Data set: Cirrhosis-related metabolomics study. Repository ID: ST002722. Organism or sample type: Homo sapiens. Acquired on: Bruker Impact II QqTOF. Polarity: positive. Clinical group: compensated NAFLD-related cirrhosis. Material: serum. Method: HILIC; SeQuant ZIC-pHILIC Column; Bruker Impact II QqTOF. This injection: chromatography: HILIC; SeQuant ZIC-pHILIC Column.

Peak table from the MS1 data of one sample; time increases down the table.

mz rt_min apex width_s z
787.386 5.22 1.1e3 21 -
639.367 5.27 2.4e3 12 -
832.979 5.27 1.6e3 30 -
736.342 5.27 1.5e3 35 -
853.994 5.27 1.3e3 21 -
734.012 5.27 1.2e3 86 -
767.532 5.27 1.2e3 29 -
748.189 5.27 1.1e3 38 -
301.119 5.31 2.5e3 51 -
414.302 5.31 2.1e3 21 -
239.091 5.31 1.7e3 12 -
716.501 5.31 1.6e3 59 -
768.348 5.31 1.5e3 30 -
706.828 5.31 1.4e3 48 3
711.668 5.31 1.3e3 41 -
699.989 5.31 1.3e3 27 3
859.203 5.31 1.3e3 18 -
753.028 5.31 1.2e3 24 3
828.575 5.31 1.1e3 18 -
731.511 5.36 2.4e3 42 -
176.072 5.36 2.3e3 33 -
756.023 5.36 1.7e3 48 -
741.017 5.36 1.7e3 48 3
757.528 5.36 1.7e3 27 3
726.510 5.36 1.6e3 65 3
704.658 5.36 1.6e3 50 -
723.839 5.36 1.5e3 44 3
789.748 5.36 1.5e3 15 -
736.017 5.36 1.4e3 48 3
807.161 5.36 1.4e3 56 -
786.349 5.36 1.3e3 30 -
894.221 5.36 1.2e3 33 -
774.875 5.36 1.2e3 27 3
728.505 5.36 1.1e3 32 -
814.566 5.36 1.1e3 59 -
782.381 5.36 1.1e3 50 -
770.867 5.36 1.0e3 30 -
916.654 5.41 2.4e3 18 -
772.536 5.41 2.4e3 30 3
760.531 5.41 2.3e3 39 2
894.616 5.41 2.2e3 27 -
815.567 5.41 2.1e3 30 1
738.514 5.41 2.1e3 24 3
743.518 5.41 2.0e3 39 3
763.031 5.41 1.9e3 33 2
835.979 5.41 1.9e3 27 -
726.343 5.41 1.9e3 33 3
970.662 5.41 1.9e3 30 -
838.979 5.41 1.8e3 27 -
841.980 5.41 1.8e3 33 -
871.005 5.41 1.7e3 21 -
865.201 5.41 1.7e3 39 -
772.706 5.41 1.7e3 45 3
797.051 5.41 1.7e3 21 3
524.249 5.41 1.7e3 15 -
770.034 5.41 1.7e3 36 3
856.788 5.41 1.6e3 15 -
880.006 5.41 1.6e3 27 -
876.805 5.41 1.6e3 36 -
912.628 5.41 1.6e3 18 -
748.694 5.41 1.6e3 36 -
856.393 5.41 1.6e3 36 -
862.397 5.41 1.6e3 33 -
821.172 5.41 1.6e3 30 -
798.553 5.41 1.5e3 33 -
851.185 5.41 1.5e3 18 -
835.781 5.41 1.5e3 47 -
721.341 5.41 1.5e3 39 -
810.162 5.41 1.5e3 36 -
823.573 5.41 1.5e3 42 -
798.155 5.41 1.4e3 39 -
777.724 5.41 1.4e3 27 -
748.347 5.41 1.4e3 15 -
812.962 5.41 1.4e3 42 -
692.321 5.41 1.3e3 56 -
808.579 5.41 1.3e3 118 -
876.602 5.41 1.3e3 27 -
784.716 5.41 1.2e3 42 3
801.357 5.41 1.2e3 33 -
778.537 5.41 1.2e3 24 -
754.523 5.41 1.2e3 44 -
802.387 5.41 1.2e3 30 -
694.485 5.41 1.2e3 51 -
809.227 5.41 1.0e3 21 3
783.557 5.46 2.5e3 39 -
794.555 5.46 2.5e3 27 -
841.583 5.46 2.2e3 39 -
824.572 5.46 2.2e3 36 -
809.758 5.46 2.2e3 27 -
827.170 5.46 2.0e3 21 -
833.576 5.46 2.0e3 33 -
847.588 5.46 2.0e3 45 1
830.177 5.46 2.0e3 27 -
755.526 5.46 2.0e3 33 3
750.526 5.46 1.9e3 42 3
824.375 5.46 1.9e3 36 -
836.179 5.46 1.9e3 36 -
827.371 5.46 1.9e3 36 -
879.808 5.46 1.8e3 33 -
873.804 5.46 1.8e3 21 -
709.333 5.46 1.8e3 33 -
871.203 5.46 1.8e3 42 -
882.610 5.46 1.8e3 27 -
876.611 5.46 1.7e3 33 -
836.578 5.46 1.7e3 33 -
859.397 5.46 1.7e3 27 -
844.586 5.46 1.7e3 51 -
833.383 5.46 1.7e3 21 -
897.621 5.46 1.7e3 27 -
894.419 5.46 1.7e3 27 -
838.582 5.46 1.7e3 42 -
777.941 5.46 1.7e3 27 -
842.183 5.46 1.7e3 36 -
827.573 5.46 1.7e3 39 -
733.846 5.46 1.7e3 33 3
838.783 5.46 1.6e3 36 -
826.975 5.46 1.6e3 33 -
758.028 5.46 1.6e3 30 3
847.983 5.46 1.6e3 30 -
818.366 5.46 1.6e3 18 -
917.641 5.46 1.6e3 27 -
742.517 5.46 1.6e3 33 -
818.170 5.46 1.6e3 36 -
868.201 5.46 1.6e3 39 -
724.007 5.46 1.5e3 42 3
777.872 5.46 1.5e3 27 -
909.225 5.46 1.5e3 21 -
829.577 5.46 1.5e3 39 -
714.336 5.46 1.5e3 48 3
731.670 5.46 1.5e3 18 -
765.866 5.46 1.5e3 42 -
745.692 5.46 1.5e3 21 3
794.883 5.46 1.4e3 36 -
823.976 5.46 1.4e3 50 -
836.379 5.46 1.4e3 36 -
842.381 5.46 1.4e3 36 -
853.195 5.46 1.4e3 33 -
867.602 5.46 1.4e3 21 -
699.490 5.46 1.4e3 162 -
743.353 5.46 1.4e3 30 3
779.881 5.46 1.4e3 36 3
738.355 5.46 1.4e3 36 3
839.381 5.46 1.4e3 36 -
816.736 5.46 1.4e3 12 -
880.205 5.46 1.4e3 33 -
832.578 5.46 1.4e3 42 -
847.389 5.46 1.3e3 33 -
912.227 5.46 1.3e3 24 -
870.601 5.46 1.3e3 36 -
877.205 5.46 1.3e3 45 -
862.000 5.46 1.3e3 21 -
850.191 5.46 1.3e3 24 -
891.414 5.46 1.3e3 30 -
870.805 5.46 1.3e3 21 -
760.863 5.46 1.3e3 47 -
765.199 5.46 1.2e3 30 2
702.330 5.46 1.2e3 24 -
856.193 5.46 1.2e3 41 -
790.216 5.46 1.2e3 24 -
697.324 5.46 1.2e3 92 -
675.470 5.46 1.2e3 39 -
782.211 5.46 1.2e3 27 2
865.790 5.46 1.2e3 33 -
740.519 5.46 1.1e3 68 3
769.131 5.46 1.1e3 24 -
804.225 5.46 1.1e3 27 3
900.021 5.46 1.1e3 15 -
818.567 5.52 2.5e3 33 1
853.593 5.52 2.2e3 24 -
859.594 5.52 2.1e3 30 1
784.549 5.52 2.0e3 36 2
850.587 5.52 2.0e3 39 -
812.567 5.52 2.0e3 27 1
865.595 5.52 2.0e3 30 -
830.375 5.52 1.9e3 36 -
868.596 5.52 1.9e3 21 -
716.834 5.52 1.9e3 27 -
886.009 5.52 1.9e3 33 -
850.788 5.52 1.9e3 33 -
923.640 5.52 1.9e3 27 -
729.008 5.52 1.9e3 42 2
733.675 5.52 1.8e3 18 2
829.978 5.52 1.8e3 27 -
750.692 5.52 1.8e3 39 3
789.882 5.52 1.8e3 24 -
786.548 5.52 1.8e3 53 -
888.611 5.52 1.8e3 21 -
830.577 5.52 1.8e3 33 -
767.702 5.52 1.8e3 39 3
795.355 5.52 1.8e3 36 -
839.175 5.52 1.8e3 27 -
736.182 5.52 1.7e3 33 2
877.603 5.52 1.7e3 33 -
810.594 5.52 1.7e3 21 -
874.204 5.52 1.7e3 24 -
900.422 5.52 1.7e3 24 -
812.371 5.52 1.7e3 33 -
797.956 5.52 1.7e3 30 -
839.579 5.52 1.7e3 21 -
787.546 5.52 1.7e3 36 -
833.177 5.52 1.7e3 39 -
719.336 5.52 1.7e3 45 3
877.005 5.52 1.7e3 33 -
891.812 5.52 1.7e3 15 -
765.367 5.52 1.7e3 50 3
856.592 5.52 1.7e3 39 -
702.490 5.52 1.7e3 39 -
824.771 5.52 1.7e3 15 -
711.998 5.52 1.7e3 48 3
838.985 5.52 1.6e3 33 -
850.988 5.52 1.6e3 39 -
885.613 5.52 1.6e3 36 -
847.787 5.52 1.6e3 33 -
883.012 5.52 1.6e3 27 -
859.195 5.52 1.6e3 21 -
920.637 5.52 1.6e3 21 -
794.720 5.52 1.6e3 33 -
806.363 5.52 1.6e3 24 -
909.624 5.52 1.6e3 12 -
706.998 5.52 1.6e3 36 -
731.346 5.52 1.6e3 33 -
845.184 5.52 1.6e3 24 -
888.814 5.52 1.6e3 24 -
801.555 5.52 1.6e3 39 2
775.039 5.52 1.6e3 39 -
862.197 5.52 1.6e3 56 -
753.191 5.52 1.6e3 47 3
709.494 5.52 1.6e3 53 -
888.415 5.52 1.6e3 21 -
856.987 5.52 1.6e3 21 -
874.004 5.52 1.5e3 36 -
850.392 5.52 1.5e3 27 -
874.403 5.52 1.5e3 33 -
859.795 5.52 1.5e3 27 -
692.485 5.52 1.5e3 48 -
809.960 5.52 1.5e3 39 -
883.208 5.52 1.5e3 24 -
865.002 5.52 1.5e3 39 -
714.167 5.52 1.5e3 45 3
947.655 5.52 1.4e3 21 -
841.783 5.52 1.4e3 39 -
874.601 5.52 1.4e3 24 -
811.562 5.52 1.4e3 33 2
792.050 5.52 1.4e3 39 -
903.422 5.52 1.4e3 15 -
719.173 5.52 1.4e3 59 2
697.486 5.52 1.4e3 45 -
770.204 5.52 1.4e3 33 3
731.181 5.52 1.4e3 45 -
844.984 5.52 1.4e3 42 -
777.375 5.52 1.4e3 18 3
728.843 5.52 1.4e3 45 3
929.645 5.52 1.4e3 18 -
815.964 5.52 1.4e3 36 -
900.222 5.52 1.3e3 18 -
871.601 5.52 1.3e3 27 -
903.228 5.52 1.3e3 27 -
799.886 5.52 1.3e3 21 -
909.030 5.52 1.3e3 18 -
755.361 5.52 1.3e3 27 3
810.567 5.52 1.2e3 27 -
799.720 5.52 1.2e3 21 3
775.704 5.52 1.2e3 36 -
885.415 5.52 1.2e3 18 -
761.584 5.52 1.1e3 44 -
858.996 5.52 1.1e3 15 -
885.809 5.52 1.1e3 27 -
689.985 5.52 1.1e3 50 2
725.504 5.52 1.0e3 30 -
862.595 5.57 2.2e3 30 -
868.402 5.57 2.2e3 24 -
897.418 5.57 1.9e3 27 -
760.364 5.57 1.9e3 39 3
891.615 5.57 1.9e3 30 -
787.378 5.57 1.8e3 18 -
868.001 5.57 1.8e3 18 -
832.780 5.57 1.7e3 36 -
694.823 5.57 1.6e3 53 -
767.868 5.57 1.6e3 39 3
848.183 5.57 1.6e3 24 -
762.863 5.57 1.6e3 15 3
745.854 5.57 1.6e3 39 3
880.605 5.57 1.5e3 36 -
873.603 5.57 1.5e3 33 -
782.877 5.57 1.4e3 33 -
785.212 5.57 1.4e3 27 -
716.665 5.57 1.4e3 45 3
809.729 5.57 1.3e3 18 -
796.891 5.57 1.3e3 18 3
806.894 5.57 1.3e3 36 -
769.534 5.57 1.2e3 65 -
897.224 5.57 1.0e3 21 -
977.662 5.67 2.3e3 21 -
508.341 5.67 1.7e3 72 -
540.369 5.72 1.4e3 18 -
121.122 5.72 1.2e3 77 -
206.081 5.72 9.7e2 15 -
664.346 5.77 1.0e3 9 -
1002.666 5.77 7.6e2 12 -
955.586 5.77 6.4e2 41 -
588.372 5.82 1.3e3 21 -
103.112 5.82 1.0e3 41 -
136.074 5.82 9.0e2 26 -
560.306 5.82 6.9e2 18 -
548.294 5.86 2.2e3 15 -
646.417 5.86 2.2e3 21 1
476.279 5.86 1.8e3 84 1
520.267 5.86 1.5e3 26 -
700.450 5.86 5.0e2 23 -
506.364 5.86 4.3e2 40 -
534.324 5.86 4.0e2 15 -
459.252 5.91 1.5e3 82 -
79.076 5.91 1.0e3 41 -
954.583 5.91 9.2e2 69 -
807.571 5.91 8.0e2 75 -
538.353 5.91 7.5e2 52 -
574.359 5.91 7.5e2 20 -
548.370 5.96 1.9e3 74 1
125.070 5.96 1.4e3 26 -
584.346 6.01 1.5e3 32 -
629.401 6.01 1.2e3 20 1
116.070 6.01 1.1e3 17 -
357.281 6.01 9.2e2 20 -
554.395 6.01 8.0e2 37 -
585.271 6.01 8.0e2 26 -
393.242 6.01 7.9e2 86 -
759.928 6.01 5.5e2 20 -
697.429 6.01 4.9e2 17 -
584.340 6.06 1.2e3 32 -
428.277 6.06 8.0e2 70 -
685.426 6.06 6.8e2 26 -
484.303 6.06 4.5e2 26 -
615.378 6.11 1.8e3 20 -
299.139 6.11 1.6e3 29 -
540.368 6.11 1.1e3 54 -
90.055 6.15 2.1e3 17 -
614.384 6.15 8.6e2 12 -
435.251 6.15 7.2e2 65 -
411.252 6.15 6.5e2 62 -
412.212 6.20 1.0e3 37 -
504.208 6.20 7.7e2 19 -
796.454 6.20 5.8e2 31 -
84.081 6.25 5.1e2 25 -
788.610 6.25 5.0e2 35 -
104.108 6.25 4.9e2 17 -
727.444 6.25 4.8e2 20 -
705.588 6.30 9.0e2 91 -
315.232 6.30 4.8e2 67 -
550.388 6.34 1.2e3 94 -
794.485 6.34 4.2e2 22 -
131.117 6.39 8.9e2 127 -
452.280 6.39 6.9e2 79 -
155.973 6.39 6.7e2 54 -
215.129 6.39 5.2e2 31 -
461.295 6.39 4.5e2 17 -
165.074 6.43 1.4e3 19 -
516.830 6.43 9.0e2 34 2
136.074 6.43 4.1e2 19 -
787.606 6.48 1.1e3 74 -
551.393 6.48 3.7e2 28 -
206.116 6.53 1.2e3 15 -
602.356 6.53 1.2e3 34 -
641.367 6.53 7.5e2 14 -
470.312 6.53 4.5e2 25 -
327.112 6.57 2.0e3 20 -
691.349 6.57 1.3e3 17 -
194.116 6.57 1.1e3 22 -
693.366 6.57 9.9e2 25 -
519.325 6.57 9.8e2 33 -
453.282 6.57 7.4e2 28 -
437.265 6.57 6.0e2 45 -
732.558 6.57 3.9e2 36 -
309.101 6.62 2.5e3 20 -
508.377 6.62 2.2e3 87 -
144.064 6.62 1.4e3 29 -
572.368 6.62 1.3e3 85 -
509.821 6.62 1.1e3 28 -
680.483 6.62 9.2e2 76 -
311.202 6.62 6.6e2 39 -
144.981 6.62 5.0e2 37 -
340.104 6.67 2.5e3 15 -
257.113 6.67 2.2e3 12 -
246.206 6.67 1.5e3 89 -
298.097 6.67 6.0e2 36 -
632.371 6.67 4.8e2 17 -
492.144 6.72 1.7e3 17 -
483.364 6.72 1.0e3 41 -
158.080 6.72 9.6e2 20 -
572.861 6.72 9.4e2 23 -
811.604 6.72 7.3e2 81 1
756.556 6.72 6.9e2 39 -
481.346 6.72 5.8e2 21 -
515.823 6.72 4.6e2 28 -
743.439 6.72 3.8e2 15 -
565.355 6.77 1.0e3 25 2
660.399 6.77 7.3e2 23 -
210.080 6.77 5.7e2 26 -
649.401 6.77 5.3e2 25 -
809.585 6.77 5.2e2 51 -
128.069 6.82 1.9e3 14 -
